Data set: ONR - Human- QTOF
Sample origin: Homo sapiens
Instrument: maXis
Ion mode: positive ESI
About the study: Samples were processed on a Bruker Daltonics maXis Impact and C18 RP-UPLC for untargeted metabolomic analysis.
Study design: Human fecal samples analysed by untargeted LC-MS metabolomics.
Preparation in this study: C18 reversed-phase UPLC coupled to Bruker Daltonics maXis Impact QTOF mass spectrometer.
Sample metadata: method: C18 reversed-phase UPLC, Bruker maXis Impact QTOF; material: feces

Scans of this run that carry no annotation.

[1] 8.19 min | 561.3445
109.1023 / 8, 123.0443 / 8, 125.0947 / 20, 149.0961 / 13, 177.0888 / 14, 191.1049 / 14, 193.1207 / 26, 209.1167 / 6, 221.1114 / 8, 227.1253 / 7, 233.1139 / 8, 245.1538 / 7, 248.1401 / 7, 249.1450 / 8, 277.1392 / 15, 277.1787 / 28, 278.1807 / 7, 282.2824 / 8, 319.2232 / 9, 333.2025 / 12, 403.2492 / 11, 417.2626 / 8, 421.2547 / 8, 448.2718 / 7, 463.2778 / 7, 558.3526 / 15, 559.3613 / 78, 561.3456 / 100

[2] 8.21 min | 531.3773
93.0712 / 1, 123.0817 / 2, 135.0798 / 1, 187.1122 / 2, 189.1660 / 5, 191.1792 / 2, 205.1211 / 2, 233.1161 / 2, 249.1453 / 1, 261.1466 / 2, 297.1833 / 1, 345.2087 / 2, 363.2185 / 2, 375.1708 / 2, 387.2218 / 1, 387.2538 / 3, 389.2667 / 1, 391.2958 / 1, 413.2661 / 3, 415.2834 / 2, 451.3198 / 4, 469.3277 / 3, 471.3092 / 2, 511.3453 / 4, 513.3602 / 2, 528.3397 / 3, 529.3533 / 36, 531.3777 / 100

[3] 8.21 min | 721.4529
107.0844 / 5, 125.0959 / 9, 149.0966 / 8, 149.1318 / 4, 165.0867 / 4, 171.0995 / 5, 179.1066 / 6, 195.0978 / 5, 223.1375 / 6, 227.1294 / 7, 261.1864 / 5, 291.1950 / 6, 391.2104 / 6, 423.1948 / 6, 435.2512 / 4, 439.2344 / 5, 469.3213 / 5, 533.3383 / 6, 534.3406 / 5, 536.3680 / 4, 547.3584 / 5, 560.3486 / 5, 577.3471 / 5, 705.4384 / 5, 717.3998 / 4, 718.4406 / 20, 719.4404 / 98, 721.4576 / 100

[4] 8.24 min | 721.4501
109.0666 / 7, 123.0406 / 4, 125.0965 / 9, 167.1083 / 5, 173.1340 / 5, 179.1062 / 4, 193.1246 / 6, 195.0973 / 6, 211.0965 / 5, 221.1566 / 5, 227.1279 / 15, 251.1254 / 6, 291.1948 / 13, 347.1782 / 5, 351.2143 / 5, 381.2276 / 6, 421.2463 / 4, 423.2336 / 5, 475.3117 / 4, 531.3350 / 4, 533.3389 / 4, 534.3525 / 5, 547.3471 / 6, 703.4493 / 7, 717.4725 / 6, 718.4604 / 31, 719.4434 / 74, 721.4502 / 100

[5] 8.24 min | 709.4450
119.0866 / 8, 121.1011 / 7, 125.0965 / 7, 171.1019 / 8, 175.1120 / 6, 189.1164 / 6, 195.0993 / 6, 219.1375 / 6, 227.1295 / 21, 229.1466 / 8, 265.1121 / 6, 277.1844 / 5, 291.1993 / 7, 293.2084 / 6, 305.1800 / 9, 307.1532 / 7, 401.2240 / 8, 407.2426 / 9, 437.2232 / 8, 519.3293 / 10, 521.3529 / 12, 523.3283 / 12, 579.3464 / 7, 693.4539 / 7, 705.4515 / 7, 706.4402 / 43, 707.4394 / 100, 709.4466 / 81

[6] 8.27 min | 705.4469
125.0958 / 9, 135.0815 / 8, 147.0795 / 6, 183.0987 / 6, 185.1332 / 6, 227.1314 / 20, 251.1265 / 6, 275.2039 / 7, 277.1806 / 7, 291.1560 / 7, 293.2118 / 6, 331.1844 / 6, 333.1698 / 8, 397.2249 / 6, 409.2201 / 6, 517.3177 / 7, 519.3292 / 12, 531.2668 / 7, 545.3482 / 10, 546.3554 / 7, 547.3148 / 9, 547.3627 / 9, 563.3091 / 9, 563.3563 / 8, 701.4687 / 7, 702.4562 / 24, 703.4487 / 100, 705.4434 / 83

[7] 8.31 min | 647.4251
93.0693 / 7, 109.1032 / 6, 123.0394 / 8, 147.1190 / 5, 159.1167 / 5, 233.1561 / 7, 293.2026 / 6, 321.2036 / 6, 329.2049 / 6, 337.2037 / 6, 359.2587 / 5, 405.2646 / 7, 407.2798 / 9, 431.2815 / 8, 449.2905 / 6, 461.2991 / 5, 487.3074 / 6, 489.3158 / 6, 491.3344 / 9, 529.3586 / 15, 530.3523 / 6, 531.3706 / 16, 532.3743 / 10, 547.3627 / 6, 631.4222 / 6, 644.4352 / 18, 645.4052 / 82, 647.4207 / 100

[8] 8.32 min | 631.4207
121.1012 / 5, 123.0439 / 6, 123.1147 / 8, 125.0977 / 7, 127.1094 / 6, 135.1174 / 6, 173.1304 / 9, 187.1463 / 6, 235.1281 / 5, 261.1111 / 23, 317.1725 / 42, 319.2263 / 6, 333.1685 / 25, 335.1829 / 15, 363.2265 / 6, 403.2422 / 7, 409.1280 / 24, 410.1360 / 6, 443.3552 / 6, 452.3271 / 5, 471.3087 / 6, 507.2072 / 9, 508.2080 / 8, 513.3547 / 6, 628.4223 / 11, 629.2377 / 70, 629.4050 / 55, 631.4202 / 100

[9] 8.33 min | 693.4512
109.1014 / 14, 123.0427 / 9, 123.0812 / 8, 125.0966 / 15, 133.1010 / 9, 163.1124 / 8, 171.1026 / 13, 184.0744 / 17, 211.0943 / 8, 227.1296 / 32, 291.1931 / 11, 293.2141 / 9, 305.1719 / 10, 335.1817 / 12, 397.2204 / 9, 419.2474 / 8, 433.2973 / 9, 495.2549 / 8, 507.3678 / 18, 531.3781 / 9, 532.3723 / 9, 623.4114 / 8, 677.4675 / 14, 690.4261 / 28, 690.4669 / 36, 691.4435 / 84, 691.4906 / 80, 693.4556 / 100

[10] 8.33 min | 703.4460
123.0402 / 11, 125.0982 / 13, 151.1103 / 13, 227.1281 / 9, 245.1445 / 7, 291.1978 / 8, 319.2227 / 8, 331.1898 / 8, 337.2737 / 7, 347.2202 / 12, 349.1989 / 9, 351.1788 / 8, 359.2227 / 9, 409.2636 / 10, 421.2560 / 8, 433.2476 / 8, 505.2672 / 8, 513.3563 / 10, 517.3224 / 16, 519.3337 / 8, 531.3688 / 7, 545.3453 / 25, 547.3505 / 11, 589.3780 / 9, 643.4138 / 7, 700.4418 / 30, 701.4605 / 81, 703.4447 / 100

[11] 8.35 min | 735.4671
83.0885 / 4, 125.0919 / 4, 189.1146 / 5, 193.1219 / 4, 227.1295 / 11, 245.1498 / 4, 293.2056 / 3, 305.1658 / 4, 321.1649 / 5, 333.1742 / 4, 349.1980 / 4, 395.2744 / 4, 417.2262 / 5, 435.2429 / 5, 437.2180 / 7, 545.3101 / 4, 547.3617 / 13, 548.3685 / 4, 587.3552 / 5, 617.4208 / 4, 661.3832 / 4, 675.4352 / 4, 699.3720 / 4, 717.4621 / 6, 731.4362 / 5, 732.4663 / 25, 733.4567 / 69, 735.4703 / 100

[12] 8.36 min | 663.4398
123.0424 / 7, 125.0972 / 12, 151.0779 / 6, 161.1318 / 6, 171.1067 / 7, 179.1040 / 7, 184.0757 / 7, 193.1203 / 11, 209.0822 / 6, 227.1288 / 6, 273.1825 / 7, 289.1466 / 7, 305.1736 / 13, 311.2997 / 7, 317.1737 / 12, 318.1760 / 6, 333.2092 / 7, 367.2230 / 6, 419.2750 / 8, 473.2910 / 6, 475.3194 / 8, 519.2781 / 7, 519.3372 / 6, 545.3534 / 18, 547.3639 / 18, 660.4137 / 19, 660.4593 / 19, 661.4302 / 100

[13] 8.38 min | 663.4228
119.0890 / 6, 123.1192 / 7, 191.1032 / 7, 193.1190 / 8, 194.1289 / 6, 197.0793 / 6, 227.1280 / 9, 291.1961 / 5, 305.1764 / 8, 317.1734 / 16, 349.2016 / 7, 363.2128 / 11, 369.2264 / 7, 419.2824 / 6, 421.2566 / 6, 459.2609 / 6, 475.3156 / 8, 503.2994 / 8, 504.2936 / 5, 505.3030 / 5, 515.3740 / 7, 519.2773 / 18, 545.3485 / 8, 547.3655 / 17, 548.3776 / 8, 660.4143 / 23, 661.4295 / 83, 663.4313 / 100

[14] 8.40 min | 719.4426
125.0616 / 5, 125.0955 / 9, 171.1010 / 6, 189.1103 / 6, 193.1206 / 6, 201.1278 / 6, 209.1224 / 7, 227.1272 / 8, 249.1083 / 7, 291.2063 / 7, 305.1690 / 6, 319.1520 / 5, 319.2213 / 8, 337.2407 / 5, 373.2379 / 5, 401.2292 / 11, 402.2461 / 5, 419.2449 / 7, 435.2656 / 5, 489.2955 / 6, 503.3167 / 5, 521.3411 / 7, 531.3296 / 5, 533.3473 / 5, 545.3406 / 5, 716.4788 / 20, 717.4568 / 91, 719.4498 / 100

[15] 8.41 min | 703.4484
97.1036 / 8, 109.1022 / 8, 125.0998 / 7, 149.0988 / 8, 171.1013 / 19, 189.1131 / 13, 211.0914 / 7, 227.1284 / 20, 245.1410 / 9, 265.1439 / 7, 303.1985 / 8, 309.1650 / 7, 349.1985 / 7, 371.2426 / 13, 397.2202 / 9, 405.2322 / 11, 445.2144 / 9, 516.3413 / 7, 519.3450 / 12, 529.3529 / 9, 539.3298 / 8, 545.3431 / 9, 547.3586 / 8, 700.4269 / 22, 700.4816 / 21, 701.4278 / 73, 701.4597 / 70, 703.4533 / 100

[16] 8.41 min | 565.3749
81.0710 / 5, 141.0947 / 8, 155.1072 / 5, 179.1062 / 5, 249.1476 / 6, 265.1411 / 6, 277.1765 / 6, 282.2750 / 17, 310.3181 / 10, 311.3093 / 6, 321.2409 / 5, 327.3352 / 5, 347.2197 / 8, 405.2704 / 5, 497.3770 / 5, 507.3541 / 8, 562.3463 / 14, 562.3885 / 17, 563.3607 / 65, 565.3748 / 100

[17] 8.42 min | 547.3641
95.0861 / 3, 99.0446 / 3, 119.0876 / 2, 123.0426 / 5, 147.1165 / 3, 149.1320 / 3, 151.0730 / 3, 163.0762 / 5, 189.1651 / 3, 223.1322 / 3, 247.1342 / 3, 247.1707 / 3, 249.1458 / 3, 261.1478 / 3, 277.1759 / 4, 298.3484 / 2, 347.2183 / 3, 361.2329 / 3, 401.2354 / 4, 403.2418 / 3, 417.2606 / 2, 435.2740 / 4, 445.2953 / 3, 447.2785 / 3, 487.3034 / 3, 544.3297 / 3, 545.3486 / 60, 547.3633 / 100

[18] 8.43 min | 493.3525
99.0821 / 4, 107.0859 / 7, 119.0848 / 4, 127.1122 / 4, 135.0786 / 4, 137.1332 / 5, 159.1151 / 4, 163.1095 / 4, 193.0890 / 4, 209.0738 / 4, 249.1452 / 12, 347.2976 / 4, 490.3234 / 8, 491.3350 / 46, 493.3503 / 100

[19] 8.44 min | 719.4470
95.0903 / 4, 133.1038 / 4, 151.1117 / 4, 167.1052 / 6, 189.1118 / 4, 211.0943 / 10, 227.1267 / 8, 351.2139 / 4, 377.2335 / 4, 401.2317 / 13, 402.2429 / 5, 403.2356 / 5, 417.2399 / 6, 419.2323 / 8, 465.3348 / 4, 469.2941 / 4, 521.3487 / 4, 531.3327 / 9, 561.3391 / 4, 563.3704 / 5, 620.4232 / 5, 702.4193 / 4, 715.4671 / 5, 716.4449 / 21, 716.4850 / 18, 717.3579 / 6, 717.4569 / 76, 719.4437 / 100

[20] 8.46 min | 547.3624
95.0869 / 2, 109.1017 / 2, 133.1017 / 3, 135.1179 / 3, 151.0763 / 3, 177.1307 / 2, 179.0719 / 3, 195.1052 / 2, 249.1420 / 4, 267.1200 / 2, 277.1827 / 2, 321.2401 / 3, 337.2346 / 2, 361.2363 / 5, 373.2350 / 2, 385.2729 / 2, 401.2330 / 5, 402.2345 / 2, 405.2672 / 2, 429.2593 / 3, 431.2783 / 2, 447.2736 / 4, 471.3488 / 2, 527.3243 / 2, 544.3331 / 2, 544.3684 / 4, 545.3483 / 62, 547.3636 / 100

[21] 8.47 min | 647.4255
109.1006 / 11, 137.0969 / 14, 163.1150 / 9, 179.1048 / 12, 191.1034 / 20, 211.0994 / 9, 223.0968 / 10, 265.1406 / 9, 277.1781 / 18, 317.1719 / 15, 333.1668 / 9, 333.2010 / 10, 335.1828 / 9, 335.2163 / 12, 347.2214 / 10, 361.2350 / 10, 421.2575 / 11, 439.3156 / 22, 449.2950 / 10, 489.2415 / 9, 529.3503 / 24, 530.3499 / 17, 531.3717 / 28, 532.3746 / 14, 627.4296 / 9, 644.4318 / 37, 645.4042 / 100, 645.4346 / 100

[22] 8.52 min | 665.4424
109.1035 / 5, 125.0974 / 5, 135.0792 / 4, 137.0955 / 4, 139.1100 / 3, 149.0970 / 3, 163.1095 / 3, 181.0824 / 3, 191.1100 / 4, 193.1194 / 4, 211.0965 / 6, 227.1297 / 5, 311.2981 / 9, 319.1888 / 3, 335.1843 / 4, 347.2210 / 6, 369.2292 / 3, 385.2223 / 4, 423.3271 / 4, 477.3448 / 4, 546.3499 / 4, 547.3647 / 7, 623.4351 / 3, 647.4266 / 3, 662.4490 / 17, 663.3317 / 4, 663.4411 / 55, 665.4426 / 100

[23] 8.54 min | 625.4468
331.9550 / 2, 393.9733 / 3, 455.9889 / 3, 475.9960 / 3, 477.9925 / 5, 540.0098 / 12, 558.0212 / 4, 622.0321 / 100, 623.0364 / 22

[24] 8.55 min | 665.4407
125.0955 / 3, 135.0832 / 3, 151.0723 / 3, 209.0834 / 4, 211.0933 / 8, 227.1277 / 4, 249.1461 / 4, 273.1897 / 3, 283.2610 / 4, 307.1862 / 4, 311.2972 / 8, 343.2232 / 4, 347.2184 / 6, 349.2277 / 4, 353.1938 / 3, 365.2386 / 4, 477.3239 / 7, 479.3463 / 3, 505.3123 / 4, 523.3666 / 3, 547.3678 / 5, 548.3760 / 3, 549.3704 / 3, 577.3461 / 3, 662.3475 / 4, 662.4326 / 20, 663.4442 / 48, 665.4434 / 100

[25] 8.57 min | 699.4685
83.0870 / 2, 119.0867 / 1, 127.1131 / 1, 135.0833 / 1, 157.0836 / 2, 171.1036 / 2, 172.1035 / 2, 184.0730 / 2, 189.1148 / 2, 191.1019 / 3, 211.0931 / 2, 219.1381 / 1, 223.0952 / 1, 227.1276 / 5, 245.1198 / 2, 259.2112 / 1, 279.1578 / 2, 311.2927 / 2, 351.1822 / 1, 361.2023 / 1, 401.2383 / 2, 415.2348 / 2, 421.2664 / 2, 543.3348 / 2, 585.3783 / 1, 696.4625 / 7, 697.4506 / 9, 699.4713 / 100

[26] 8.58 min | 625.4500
393.9743 / 3, 455.9922 / 2, 475.9964 / 3, 477.9920 / 5, 540.0089 / 12, 541.0146 / 2, 558.0217 / 4, 622.0327 / 100, 623.0364 / 25

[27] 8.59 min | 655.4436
95.0865 / 1, 105.0701 / 1, 125.0963 / 1, 127.0734 / 1, 127.1129 / 1, 140.0681 / 1, 149.0952 / 2, 151.1135 / 1, 161.0959 / 1, 189.1228 / 1, 193.1585 / 1, 209.1185 / 1, 249.1085 / 1, 277.2153 / 1, 293.2149 / 1, 317.1707 / 1, 321.2437 / 1, 323.2672 / 1, 333.1689 / 1, 375.2030 / 1, 429.2608 / 1, 453.3362 / 1, 515.3922 / 1, 541.3121 / 1, 636.4344 / 1, 652.4409 / 4, 653.4432 / 9, 655.4442 / 100

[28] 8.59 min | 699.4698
109.1009 / 2, 123.0431 / 2, 133.1024 / 3, 137.0968 / 2, 155.1060 / 2, 157.0872 / 4, 171.1030 / 3, 179.1119 / 2, 189.1163 / 2, 191.1433 / 3, 205.1227 / 3, 209.1168 / 2, 213.1122 / 3, 227.1275 / 3, 245.1352 / 3, 345.2078 / 2, 383.2180 / 2, 401.2283 / 4, 405.2253 / 2, 433.3107 / 2, 513.3550 / 2, 527.3383 / 2, 529.3425 / 2, 645.4329 / 2, 696.3842 / 2, 696.4354 / 7, 697.4588 / 15, 699.4692 / 100

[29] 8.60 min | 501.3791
123.0813 / 7, 125.0611 / 4, 149.0955 / 3, 151.0752 / 3, 155.1068 / 4, 165.1626 / 3, 167.1060 / 3, 201.0910 / 2, 209.1142 / 3, 305.1637 / 3, 313.2713 / 3, 483.3514 / 4, 498.3633 / 9, 499.3778 / 100, 501.3786 / 82

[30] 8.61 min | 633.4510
133.1003 / 4, 137.0960 / 4, 183.1030 / 3, 199.1517 / 4, 249.1487 / 4, 307.2625 / 10, 308.2687 / 3, 317.1764 / 5, 321.1661 / 3, 321.2380 / 4, 333.1690 / 22, 334.1701 / 10, 335.1839 / 8, 335.2209 / 4, 347.2261 / 4, 353.2296 / 3, 363.2203 / 8, 403.2549 / 3, 405.2773 / 7, 427.3579 / 5, 433.2281 / 3, 475.2930 / 4, 475.3486 / 4, 505.3228 / 5, 515.3672 / 11, 630.4078 / 18, 631.4217 / 96, 633.4546 / 100

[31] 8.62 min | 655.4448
121.0995 / 2, 125.0972 / 3, 127.1091 / 2, 135.0806 / 2, 147.1197 / 2, 189.1104 / 2, 202.1682 / 2, 227.1272 / 4, 249.1386 / 2, 278.1852 / 2, 301.1817 / 2, 313.2733 / 3, 317.1707 / 4, 333.1718 / 1, 361.2030 / 2, 375.1929 / 2, 515.3777 / 2, 652.4382 / 7, 653.4415 / 19, 655.4443 / 100

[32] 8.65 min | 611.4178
111.0825 / 1, 121.1009 / 2, 125.0941 / 1, 140.0709 / 2, 151.0790 / 2, 184.0749 / 3, 261.1072 / 1, 277.1399 / 1, 283.2639 / 3, 291.1878 / 1, 293.1877 / 2, 317.1708 / 4, 319.2260 / 1, 333.2045 / 1, 497.3583 / 2, 498.3768 / 1, 608.3842 / 3, 608.4276 / 4, 609.3989 / 9, 611.4164 / 100

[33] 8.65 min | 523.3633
83.0866 / 1, 125.0624 / 1, 125.0942 / 1, 133.1011 / 1, 139.0753 / 1, 143.0867 / 1, 145.0990 / 1, 149.0945 / 1, 157.1027 / 1, 163.1128 / 1, 177.1232 / 1, 179.1035 / 1, 209.1190 / 2, 235.1692 / 1, 243.1243 / 1, 483.3487 / 1, 520.3315 / 1, 520.3779 / 2, 521.3502 / 11, 523.3637 / 100

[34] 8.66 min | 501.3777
95.0876 / 3, 97.1000 / 2, 105.0702 / 3, 109.1012 / 2, 125.0984 / 4, 165.0913 / 3, 171.0999 / 3, 227.1325 / 3, 307.2656 / 4, 308.2674 / 2, 483.3531 / 2, 485.3239 / 3, 498.3246 / 2, 498.3689 / 6, 499.3784 / 37, 501.3759 / 100

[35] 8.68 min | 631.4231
109.1005 / 4, 135.1168 / 5, 137.1313 / 9, 147.0818 / 4, 159.1192 / 6, 161.0979 / 4, 173.1300 / 4, 177.1271 / 4, 193.1159 / 4, 263.1544 / 5, 317.1770 / 8, 319.1893 / 4, 319.2290 / 4, 333.1677 / 29, 333.2149 / 5, 334.1707 / 4, 335.1844 / 9, 337.2347 / 6, 363.2153 / 4, 389.2315 / 6, 408.3387 / 4, 473.3214 / 4, 513.3582 / 7, 515.3814 / 5, 628.3863 / 8, 628.4295 / 9, 629.4091 / 72, 631.4305 / 100

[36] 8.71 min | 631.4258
137.0562 / 3, 147.1156 / 4, 149.0964 / 3, 159.1214 / 3, 163.1117 / 4, 173.1314 / 4, 191.1033 / 5, 207.1060 / 4, 303.1567 / 3, 317.1688 / 9, 331.1589 / 4, 333.1697 / 18, 334.1715 / 3, 347.2197 / 6, 391.2502 / 3, 425.3394 / 5, 441.3007 / 3, 455.2627 / 5, 475.3047 / 3, 487.3007 / 3, 487.3390 / 4, 503.3371 / 4, 513.3602 / 10, 515.3698 / 11, 613.3930 / 5, 628.4272 / 8, 629.4171 / 40, 631.4233 / 100

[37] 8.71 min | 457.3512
111.0813 / 6, 151.0747 / 10, 159.1159 / 6, 201.1505 / 7, 203.1788 / 6, 455.3495 / 7, 457.3515 / 100

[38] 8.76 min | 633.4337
93.0735 / 4, 123.1190 / 3, 145.1061 / 4, 149.0954 / 4, 151.1076 / 4, 163.1111 / 4, 165.0892 / 4, 169.0888 / 4, 209.0836 / 4, 231.1453 / 5, 234.1579 / 4, 317.1858 / 4, 331.1585 / 4, 333.1747 / 12, 335.1841 / 4, 337.1964 / 5, 339.2192 / 4, 363.2245 / 4, 425.3563 / 4, 433.2910 / 4, 475.3369 / 7, 515.3669 / 6, 517.3110 / 3, 613.3990 / 4, 615.3860 / 5, 630.4135 / 27, 631.4234 / 100, 633.4359 / 88

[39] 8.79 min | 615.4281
69.0717 / 4, 95.0872 / 5, 109.1008 / 4, 127.0796 / 4, 140.0668 / 4, 159.1162 / 5, 161.1348 / 4, 167.1096 / 4, 201.1583 / 5, 205.1243 / 4, 215.1753 / 4, 229.1600 / 5, 235.0910 / 4, 263.1635 / 4, 315.1587 / 8, 317.1749 / 100, 318.1778 / 14, 319.1555 / 6, 319.1874 / 10, 319.2237 / 4, 321.2365 / 4, 347.2242 / 5, 612.3922 / 9, 613.4111 / 35, 615.4228 / 62

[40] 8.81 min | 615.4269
93.0720 / 5, 107.0836 / 5, 121.1013 / 7, 137.0960 / 5, 195.0952 / 5, 213.1133 / 5, 235.1300 / 6, 249.1610 / 5, 303.1577 / 7, 313.2729 / 4, 317.1346 / 6, 317.1735 / 100, 318.1748 / 29, 319.1922 / 12, 321.2442 / 9, 335.2258 / 6, 345.2100 / 8, 363.2566 / 5, 409.3511 / 5, 428.3631 / 7, 497.3566 / 8, 517.3220 / 5, 612.3796 / 9, 612.4280 / 10, 613.4186 / 59, 615.4234 / 91

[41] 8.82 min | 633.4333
109.1014 / 5, 121.1028 / 4, 131.0858 / 5, 135.1162 / 4, 161.0956 / 4, 163.1084 / 5, 237.1687 / 5, 283.2599 / 4, 317.1771 / 7, 317.2115 / 4, 333.1694 / 22, 334.2047 / 5, 347.2186 / 4, 387.2237 / 5, 513.3595 / 5, 515.3738 / 24, 516.3752 / 7, 630.3163 / 4, 630.4123 / 26, 631.4272 / 78, 633.4401 / 100

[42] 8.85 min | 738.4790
129.0601 / 5, 149.1302 / 4, 165.1306 / 4, 171.1029 / 6, 173.1337 / 5, 179.0711 / 5, 211.0929 / 5, 291.1995 / 7, 577.3402 / 5, 735.4662 / 40, 735.5226 / 55, 736.4748 / 20, 736.5235 / 32, 738.4794 / 100

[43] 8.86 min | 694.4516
109.1039 / 3, 137.1330 / 3, 140.0672 / 3, 151.1115 / 4, 153.0896 / 3, 155.1062 / 4, 171.1027 / 2, 173.1341 / 3, 189.1142 / 2, 195.0994 / 3, 215.1436 / 2, 226.9484 / 2, 277.1477 / 2, 283.2628 / 3, 293.1414 / 3, 311.2955 / 3, 327.1410 / 2, 335.2249 / 2, 393.2264 / 2, 399.2184 / 3, 401.2385 / 3, 421.2552 / 3, 439.3856 / 2, 491.3307 / 2, 633.4362 / 3, 691.4844 / 26, 692.4891 / 11, 694.4529 / 100

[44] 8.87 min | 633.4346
107.0890 / 4, 205.1225 / 5, 311.2910 / 6, 317.1747 / 5, 321.2438 / 8, 331.1500 / 7, 333.1653 / 19, 334.1668 / 5, 335.1825 / 5, 335.2211 / 6, 347.2234 / 4, 361.2033 / 5, 433.3204 / 6, 475.3396 / 5, 513.3582 / 5, 515.3687 / 17, 516.3785 / 9, 517.3858 / 7, 531.3587 / 6, 575.3637 / 7, 630.4141 / 24, 631.3309 / 8, 631.4236 / 83, 633.4364 / 100

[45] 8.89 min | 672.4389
125.0975 / 3, 147.1186 / 3, 151.0749 / 3, 181.1203 / 2, 189.1184 / 3, 193.1218 / 3, 233.1516 / 3, 275.1602 / 2, 279.1614 / 2, 347.2228 / 2, 373.2057 / 2, 377.1966 / 3, 399.2029 / 3, 401.2361 / 2, 425.3429 / 5, 455.3381 / 3, 513.3596 / 3, 515.3719 / 4, 516.3792 / 3, 529.3530 / 3, 559.3344 / 2, 575.3222 / 3, 669.4339 / 13, 670.3948 / 3, 670.4479 / 8, 672.4373 / 100

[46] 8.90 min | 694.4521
89.0608 / 4, 111.0804 / 4, 137.0973 / 4, 155.1070 / 4, 167.1123 / 4, 171.1014 / 6, 175.1097 / 4, 189.1135 / 6, 195.0935 / 4, 209.0781 / 4, 227.1320 / 5, 249.1506 / 4, 277.1449 / 4, 311.2953 / 11, 319.2024 / 5, 401.2308 / 10, 533.3419 / 4, 535.3542 / 4, 575.3597 / 4, 629.4362 / 4, 633.4348 / 4, 691.3329 / 4, 691.4980 / 100, 692.4992 / 47, 694.4544 / 66

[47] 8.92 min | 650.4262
99.0834 / 2, 107.0852 / 2, 109.1038 / 2, 135.1174 / 3, 147.1161 / 2, 191.1095 / 2, 193.1241 / 2, 221.1433 / 2, 227.1284 / 3, 237.1852 / 2, 275.0977 / 2, 291.1570 / 3, 315.1968 / 2, 319.1659 / 2, 333.2024 / 2, 335.1529 / 2, 361.1743 / 3, 461.2989 / 3, 489.3235 / 2, 531.3613 / 4, 532.3750 / 3, 535.3611 / 3, 647.3150 / 2, 647.4704 / 69, 648.3654 / 2, 648.4772 / 28, 650.4254 / 100

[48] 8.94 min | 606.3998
107.0851 / 2, 125.0590 / 2, 135.0860 / 2, 147.1176 / 2, 149.0974 / 4, 155.0880 / 2, 177.0883 / 3, 183.1045 / 2, 221.1158 / 2, 251.1195 / 3, 263.1676 / 3, 277.2209 / 3, 283.2670 / 5, 303.1609 / 2, 305.1771 / 3, 307.1514 / 3, 307.1883 / 5, 317.1786 / 3, 319.1855 / 2, 349.1671 / 2, 359.2220 / 2, 421.2475 / 2, 487.3817 / 2, 491.3301 / 2, 603.4442 / 66, 604.4027 / 10, 604.4476 / 26, 606.3975 / 100

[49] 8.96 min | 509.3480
107.0847 / 7, 133.1023 / 5, 135.1161 / 4, 147.1163 / 7, 159.1164 / 5, 165.0905 / 5, 191.1806 / 10, 197.0799 / 19, 203.1394 / 6, 219.1383 / 5, 227.1434 / 5, 231.1367 / 4, 249.1497 / 5, 313.2740 / 12, 391.2830 / 5, 449.3284 / 6, 506.3552 / 11, 507.2729 / 8, 507.3618 / 25, 509.3475 / 100

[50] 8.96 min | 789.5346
149.0976 / 2, 184.0729 / 13, 193.1237 / 3, 227.1299 / 3, 475.3181 / 2, 487.3083 / 3, 489.2904 / 4, 547.3527 / 3, 743.4509 / 3, 785.5330 / 3, 786.5229 / 8, 787.5071 / 30, 789.5386 / 100

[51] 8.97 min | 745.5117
107.0858 / 2, 135.0836 / 1, 163.0749 / 2, 171.1036 / 2, 193.1181 / 1, 197.0792 / 2, 209.0817 / 1, 275.1983 / 2, 337.2375 / 1, 359.2209 / 2, 387.2482 / 1, 401.2261 / 2, 403.2545 / 1, 411.3648 / 1, 417.2189 / 2, 419.2433 / 2, 429.3717 / 2, 445.2564 / 1, 465.3161 / 2, 565.3653 / 1, 589.3581 / 2, 685.4485 / 2, 687.4377 / 1, 742.4548 / 4, 742.4995 / 4, 743.3628 / 2, 743.4937 / 10, 745.5109 / 100
